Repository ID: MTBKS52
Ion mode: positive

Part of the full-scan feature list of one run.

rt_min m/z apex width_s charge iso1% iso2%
16.30 641.678 1.7e1 5 - - -
16.31 678.694 6.3e1 14 - - -
16.31 714.683 4.1e1 7 - - -
16.31 184.986 3.4e1 11 - - -
16.31 413.275 3.4e1 4 - - -
16.31 507.467 2.9e1 9 - - -
16.31 143.072 2.1e1 3 - - -
16.31 746.759 2.0e1 7 - - -
16.31 385.292 1.6e1 3 - - -
16.31 401.936 1.6e1 3 - - -
16.31 105.958 1.3e1 4 - - -
16.32 570.580 5.2e1 6 - - -
16.32 525.520 5.2e1 18 - - -
16.32 146.981 5.1e1 22 - - -
16.32 556.577 4.4e1 2 - - -
16.32 572.520 4.4e1 11 - - -
16.32 730.714 2.8e1 13 - - -
16.32 575.406 2.0e1 5 - - -
16.32 770.720 1.3e1 5 - - -
16.33 589.543 5.2e1 12 - - -
16.33 656.595 5.1e1 3 - - -
16.33 546.505 4.8e1 4 - - -
16.33 661.652 4.4e1 4 - - -
16.33 700.666 3.9e1 3 - - -
16.33 544.485 3.8e1 5 - - -
16.33 506.477 3.6e1 4 - - -
16.33 685.640 3.2e1 8 - - -
16.33 639.543 2.1e1 8 - - -
16.33 530.471 2.1e1 6 - - -
16.33 111.515 2.1e1 4 - - -
16.33 757.719 1.9e1 6 - - -
16.33 471.336 1.7e1 5 - - -
16.34 551.530 6.4e1 8 - - -
16.34 482.467 4.7e1 6 - - -
16.34 611.624 4.7e1 3 - - -
16.34 716.697 3.8e1 6 - - -
16.34 470.472 2.8e1 6 - - -
16.35 558.500 4.9e1 4 - - -
16.35 683.625 3.3e1 5 - - -
16.35 566.882 3.1e1 4 - - -
16.35 541.556 3.0e1 8 - - -
16.35 129.988 2.8e1 11 - - -
16.35 474.810 1.7e1 3 - - -
16.35 567.562 7.1e1 13 - - -
16.35 690.687 5.4e1 3 - - -
16.35 532.489 4.9e1 15 - - -
16.35 480.447 3.0e1 9 - - -
16.35 443.325 2.9e1 4 - - -
16.35 653.563 2.6e1 6 - - -
16.35 478.430 2.1e1 5 - - -
16.35 355.287 1.9e1 6 - - -
16.35 505.435 1.9e1 5 - - -
16.35 464.435 1.5e1 3 - - -
16.36 560.515 7.2e1 7 - - -
16.36 692.695 5.3e1 4 - - -
16.36 535.501 4.4e1 7 - - -
16.36 362.925 3.8e1 6 - - -
16.36 613.549 3.7e1 4 - - -
16.36 587.537 3.2e1 5 - - -
16.36 717.696 3.0e1 4 - - -
16.36 407.330 2.9e1 9 - - -
16.36 492.450 2.8e1 3 - - -
16.36 701.677 2.6e1 3 - - -
16.36 478.442 1.6e1 9 - - -
16.36 113.015 1.1e1 4 - - -
16.37 688.665 6.5e1 7 - - -
16.37 546.496 6.3e1 6 - - -
16.37 615.558 4.5e1 10 - - -
16.37 556.571 4.5e1 4 - - -
16.37 723.666 3.0e1 3 - - -
16.37 103.956 2.6e1 22 - - -
16.37 702.858 2.0e1 3 - - -
16.37 454.438 1.7e1 2 - - -
16.37 452.800 1.4e1 4 - - -
16.38 510.505 6.4e1 5 - - -
16.38 595.602 6.4e1 5 - - -
16.38 575.522 5.6e1 10 - - -
16.38 629.588 4.6e1 10 - - -
16.38 673.639 4.5e1 7 - - -
16.38 549.505 4.3e1 2 - - -
16.38 698.647 4.1e1 7 - - -
16.38 443.336 3.2e1 5 - - -
16.38 143.957 2.7e1 6 - - -
16.38 456.460 1.9e1 6 - - -
16.38 663.468 1.9e1 9 - - -
16.38 304.977 1.2e1 4 - - -
16.39 560.522 6.7e1 9 - - -
16.39 584.576 6.3e1 5 - - -
16.39 672.641 6.3e1 19 - - -
16.39 496.489 5.5e1 6 - - -
16.39 637.642 5.4e1 8 - - -
16.39 508.482 5.3e1 5 - - -
16.39 665.671 4.7e1 5 - - -
16.39 712.667 3.3e1 4 - - -
16.39 514.532 3.1e1 3 - - -
16.39 732.729 3.1e1 9 - - -
16.39 570.486 2.7e1 4 - - -
16.39 469.921 2.1e1 5 - - -
16.39 458.477 1.5e1 4 - - -
16.40 633.606 6.4e1 3 - - -
16.40 623.629 6.0e1 13 - - -
16.40 577.547 5.9e1 21 - - -
16.40 656.607 5.8e1 11 - - -
16.40 680.697 5.3e1 7 - - -
16.40 532.479 4.2e1 4 - - -
16.40 716.696 3.8e1 11 - - -
16.40 452.305 3.0e1 3 - - -
16.40 469.912 2.5e1 4 - - -
16.40 571.481 2.4e1 6 - - -
16.40 557.590 2.2e1 6 - - -
16.40 522.503 6.4e1 3 - - -
16.40 675.657 4.7e1 5 - - -
16.40 718.710 3.8e1 5 - - -
16.40 487.360 3.3e1 4 - - -
16.40 509.478 2.7e1 4 - - -
16.40 105.954 1.4e1 9 - - -
16.41 621.611 6.3e1 6 - - -
16.41 688.673 5.6e1 9 - - -
16.41 553.554 5.1e1 7 - - -
16.41 523.497 3.9e1 14 - - -
16.41 492.458 3.8e1 4 - - -
16.41 472.490 2.4e1 6 - - -
16.41 754.706 2.2e1 4 - - -
16.41 341.269 1.6e1 6 - - -
16.42 651.643 5.5e1 5 - - -
16.42 641.584 3.1e1 5 - - -
16.42 355.281 2.3e1 5 - - -
16.42 136.021 2.0e1 14 - - -
16.42 738.675 1.8e1 4 - - -
16.42 217.100 1.6e1 4 - - -
16.43 512.511 5.2e1 4 - - -
16.43 583.593 3.8e1 7 - - -
16.43 693.700 3.5e1 7 - - -
16.43 668.585 3.1e1 4 - - -
16.43 521.482 3.0e1 8 - - -
16.43 507.473 2.3e1 4 - - -
16.44 413.268 4.3e1 7 - - -
16.44 559.494 2.9e1 5 - - -
16.44 504.449 2.7e1 10 - - -
16.44 518.453 2.4e1 4 - - -
16.45 558.507 4.4e1 8 - - -
16.45 598.524 3.1e1 9 - - -
16.45 544.489 2.9e1 4 - - -
16.45 385.294 2.0e1 5 - - -
16.46 614.576 5.1e1 5 - - -
16.46 661.633 5.1e1 6 - - -
16.46 700.651 5.1e1 4 - - -
16.46 498.505 4.9e1 12 - - -
16.46 338.342 3.7e1 6 - - -
16.46 793.572 3.5e1 3 - - -
16.46 470.457 2.6e1 6 - - -
16.46 139.992 2.5e1 2 - - -
16.46 664.657 7.1e1 10 - - -
16.46 430.917 6.6e1 14 - - -
16.46 676.679 6.0e1 4 - - -
16.46 623.621 5.9e1 7 - - -
16.46 645.613 5.1e1 5 - - -
16.46 468.449 2.6e1 7 - - -
16.46 115.089 2.6e1 11 - - -
16.46 742.708 2.5e1 6 - - -
16.46 748.719 2.5e1 5 - - -
16.46 746.730 2.4e1 4 - - -
16.46 719.704 2.4e1 3 - - -
16.46 516.458 2.0e1 4 - - -
16.46 326.879 2.0e1 8 - - -
16.46 571.467 1.8e1 4 - - -
16.47 581.581 7.0e1 9 - - -
16.47 642.593 5.8e1 21 - - -
16.47 677.672 4.6e1 8 - - -
16.47 679.670 3.7e1 3 - - -
16.47 414.278 2.2e1 4 - - -
16.47 452.411 1.9e1 4 - - -
16.47 713.660 1.9e1 5 - - -
16.47 457.327 1.8e1 6 - - -
16.48 496.478 5.3e1 4 - - -
16.48 542.553 4.3e1 3 - - -
16.48 559.484 3.5e1 4 - - -
16.48 770.831 2.7e1 4 - - -
16.49 690.684 6.0e1 19 - - -
16.49 686.647 4.3e1 7 - - -
16.49 634.871 2.5e1 8 - - -
16.50 600.546 6.9e1 25 - - -
16.50 586.534 4.7e1 10 - - -
16.50 744.587 2.5e1 6 - - -
16.50 456.456 2.3e1 6 - - -
16.50 740.687 2.3e1 4 - - -
16.50 186.150 2.1e1 5 - - -
16.51 628.582 6.5e1 14 - - -
16.51 704.698 6.4e1 8 - - -
16.51 672.636 6.2e1 6 - - -
16.51 714.695 5.3e1 4 - - -
16.51 508.484 5.2e1 8 1 47 -
16.51 663.646 4.7e1 5 - - -
16.51 673.629 3.9e1 3 - - -
16.51 506.471 3.6e1 9 - - -
16.51 521.484 3.3e1 4 - - -
16.51 487.363 2.8e1 5 - - -
16.51 139.991 2.2e1 5 - - -
16.51 398.340 1.5e1 4 - - -
16.51 546.505 5.1e1 8 - - -
16.51 675.656 4.6e1 6 - - -
16.51 494.470 4.2e1 11 - - -
16.51 698.659 4.1e1 5 - - -
16.51 677.655 4.0e1 3 - - -
16.51 511.501 2.9e1 8 - - -
16.51 184.989 2.4e1 4 - - -
16.52 430.910 6.8e1 3 - - -
16.52 688.669 6.5e1 4 - - -
16.52 683.607 2.6e1 2 - - -
16.53 551.539 6.1e1 11 - - -
16.53 567.560 5.5e1 7 - - -
16.53 666.689 5.1e1 11 - - -
16.53 146.984 3.7e1 3 - - -
16.53 612.633 3.6e1 5 - - -
16.53 533.475 3.3e1 4 - - -
16.53 559.497 2.6e1 4 - - -
16.53 748.748 2.4e1 3 - - -
16.53 341.272 2.3e1 4 - - -
16.54 617.579 6.0e1 16 - - -
16.54 553.541 5.1e1 7 - - -
16.54 561.505 4.6e1 3 - - -
16.54 702.860 2.8e1 12 - - -
16.54 324.322 2.3e1 3 - - -
16.54 327.249 1.7e1 4 - - -
16.54 543.431 1.6e1 4 - - -
16.55 633.604 5.8e1 6 - - -
16.55 520.479 5.4e1 4 - - -
16.55 556.568 4.9e1 7 - - -
16.55 702.685 4.8e1 3 - - -
16.55 682.631 4.2e1 6 - - -
16.55 661.494 4.1e1 4 - - -
16.55 535.506 3.7e1 2 - - -
16.55 304.979 1.8e1 8 - - -
16.55 197.976 1.4e1 5 - - -
16.55 733.771 1.4e1 4 - - -
16.56 688.662 6.0e1 4 - - -
16.56 692.692 6.0e1 6 - - -
16.56 413.275 5.2e1 8 - - -
16.56 597.606 4.9e1 4 - - -
16.56 629.574 4.6e1 12 - - -
16.56 572.514 4.3e1 7 - - -
16.56 506.460 3.9e1 4 - - -
16.56 749.727 1.7e1 4 - - -
16.56 383.290 1.6e1 5 - - -
16.56 571.608 1.3e1 3 - - -
16.57 565.554 5.7e1 4 - - -
16.57 637.646 5.5e1 5 - - -
16.57 549.521 4.4e1 9 - - -
16.57 613.542 3.7e1 7 - - -
16.57 103.957 2.8e1 13 - - -
16.57 513.515 2.3e1 4 - - -
16.57 593.573 7.1e1 5 - - -
16.57 659.626 5.9e1 4 - - -
16.57 610.185 5.3e1 6 - - -
16.57 670.626 4.8e1 9 - - -
16.57 663.656 4.5e1 4 - - -
16.57 601.540 4.5e1 8 - - -
16.57 684.646 3.9e1 7 - - -
16.57 691.694 3.8e1 8 - - -
16.57 617.446 3.3e1 3 - - -
16.57 507.468 3.2e1 8 - - -
16.57 469.925 3.0e1 9 - - -
16.57 393.302 2.4e1 4 - - -
16.57 724.672 2.3e1 5 - - -
16.57 184.985 1.9e1 3 - - -
16.57 838.824 1.7e1 6 - - -
16.58 265.963 7.0e1 11 - - -
16.58 157.084 4.6e1 54 - - -
16.58 401.940 2.7e1 7 - - -
16.59 496.479 4.4e1 4 1 49 -
16.59 587.523 4.2e1 8 - - -
16.59 519.469 2.3e1 7 - - -
16.59 136.025 1.5e1 8 - - -
16.59 741.872 1.4e1 4 - - -
16.60 619.593 7.2e1 16 - - -
16.60 588.546 6.9e1 5 - - -
16.60 672.644 6.6e1 3 - - -
16.60 565.546 5.9e1 3 - - -
16.60 575.531 4.6e1 9 - - -
16.60 355.279 2.8e1 11 - - -
16.60 627.552 2.8e1 3 - - -
16.60 407.323 2.5e1 5 - - -
16.60 147.934 2.0e1 14 - - -
16.60 143.070 1.9e1 14 - - -
16.61 587.541 3.8e1 10 - - -
16.61 498.905 3.5e1 8 - - -
16.61 355.285 2.5e1 5 - - -
16.61 711.644 2.3e1 5 - - -
16.61 464.420 2.1e1 4 - - -
16.62 647.613 5.1e1 6 - - -
16.62 537.516 4.9e1 7 - - -
16.62 146.982 4.6e1 19 - - -
16.62 397.328 4.3e1 6 - - -
16.62 716.703 4.1e1 3 - - -
16.62 634.873 3.3e1 10 - - -
16.62 655.597 3.1e1 4 - - -
16.62 401.945 2.9e1 3 - - -
16.62 746.749 2.7e1 5 - - -
16.62 470.470 2.6e1 5 - - -
16.62 685.419 1.9e1 5 - - -
16.62 529.418 5.2e1 8 - - -
16.62 523.509 4.6e1 5 - - -
16.62 663.666 4.5e1 4 - - -
16.62 671.618 3.8e1 4 - - -
16.62 545.481 3.0e1 8 - - -
16.63 522.497 6.9e1 4 - - -
16.63 546.497 5.6e1 10 - - -
16.63 563.530 5.2e1 4 - - -
16.63 484.492 2.7e1 5 - - -
16.63 490.426 2.3e1 4 - - -
16.63 184.982 1.8e1 3 - - -
16.63 735.771 1.6e1 5 - - -
16.64 265.967 6.9e1 4 - - -
16.64 680.700 5.0e1 6 - - -
16.64 535.498 3.8e1 8 - - -
16.64 571.489 3.4e1 11 - - -
16.64 509.481 2.4e1 3 - - -
16.65 563.538 5.9e1 6 - - -
16.65 686.643 5.3e1 5 - - -
16.65 532.484 4.9e1 14 - - -
16.65 468.455 2.5e1 5 - - -
16.65 383.281 1.8e1 4 - - -
16.66 633.610 7.1e1 3 - - -
16.66 838.822 2.3e1 8 - - -
16.66 186.152 2.3e1 4 - - -
16.66 802.790 2.2e1 6 - - -
16.66 758.747 1.9e1 4 - - -
16.66 102.130 1.5e1 8 - - -
16.67 664.667 6.9e1 4 - - -
16.67 583.596 4.5e1 6 - - -
16.67 103.960 2.5e1 7 - - -
16.67 713.652 2.2e1 5 - - -
16.68 623.616 6.8e1 7 - - -
16.68 614.554 6.7e1 6 - - -
16.68 498.494 3.2e1 2 - - -
16.68 167.037 3.0e1 3 - - -
16.68 685.435 2.4e1 3 - - -
16.68 470.465 2.4e1 4 - - -
16.68 456.456 1.6e1 3 - - -
16.68 511.495 3.4e1 9 - - -
16.68 111.019 3.2e1 9 - - -
16.69 553.548 5.3e1 6 - - -
16.69 720.736 3.1e1 4 - - -
16.69 796.758 1.5e1 4 - - -
16.70 512.509 5.0e1 2 - - -
16.70 643.591 5.0e1 10 - - -
16.70 572.508 3.9e1 9 - - -
16.70 399.313 3.3e1 10 - - -
16.70 738.718 2.5e1 5 - - -
16.70 729.689 2.2e1 5 - - -
16.70 504.459 2.1e1 8 - - -
16.70 457.322 2.0e1 5 - - -
16.71 647.621 6.2e1 5 - - -
16.71 591.556 6.2e1 5 - - -
16.71 546.493 5.2e1 6 - - -
16.71 702.692 4.8e1 5 - - -
16.71 443.338 4.7e1 4 - - -
16.71 521.478 3.9e1 8 - - -
16.71 685.635 3.8e1 5 - - -
16.71 482.467 3.6e1 3 - - -
16.71 516.446 2.7e1 7 - - -
16.71 500.514 2.6e1 5 - - -
16.71 124.087 1.1e1 2 - - -
16.72 406.333 7.1e1 3 1 26 -
16.72 563.525 5.6e1 8 - - -
16.72 520.484 5.2e1 10 - - -
16.72 698.668 4.2e1 8 - - -
16.72 626.563 3.9e1 6 - - -
16.72 556.578 3.8e1 4 - - -
16.72 671.601 3.6e1 4 - - -
16.72 634.886 3.3e1 5 - - -
16.72 507.466 2.2e1 4 - - -
16.72 136.020 2.1e1 4 - - -
16.73 702.677 6.1e1 8 - - -
16.73 551.530 5.5e1 6 - - -
16.73 633.615 5.3e1 3 - - -
16.73 506.468 3.4e1 6 - - -
16.73 701.668 2.9e1 4 - - -
16.73 575.402 2.1e1 5 - - -
16.73 441.324 2.0e1 3 - - -
16.73 313.239 2.0e1 5 - - -
16.73 649.638 6.3e1 6 - - -
16.73 704.692 5.7e1 17 - - -
16.73 575.512 4.8e1 5 - - -
16.73 498.902 4.1e1 3 - - -
16.73 509.487 3.2e1 6 - - -
16.73 653.580 2.9e1 4 - - -
16.73 605.898 2.4e1 5 - - -
16.73 304.969 1.9e1 7 - - -
16.73 481.452 1.8e1 3 - - -
16.73 542.464 1.7e1 7 - - -
16.73 870.762 1.4e1 5 - - -
16.73 483.472 1.3e1 5 - - -
16.74 664.674 6.9e1 4 - - -
16.74 565.546 6.3e1 6 - - -
16.74 615.563 4.9e1 8 - - -
16.74 566.891 4.4e1 16 - - -
16.74 669.612 4.4e1 4 - - -
16.74 691.670 4.1e1 6 - - -
16.74 494.465 4.1e1 11 - - -
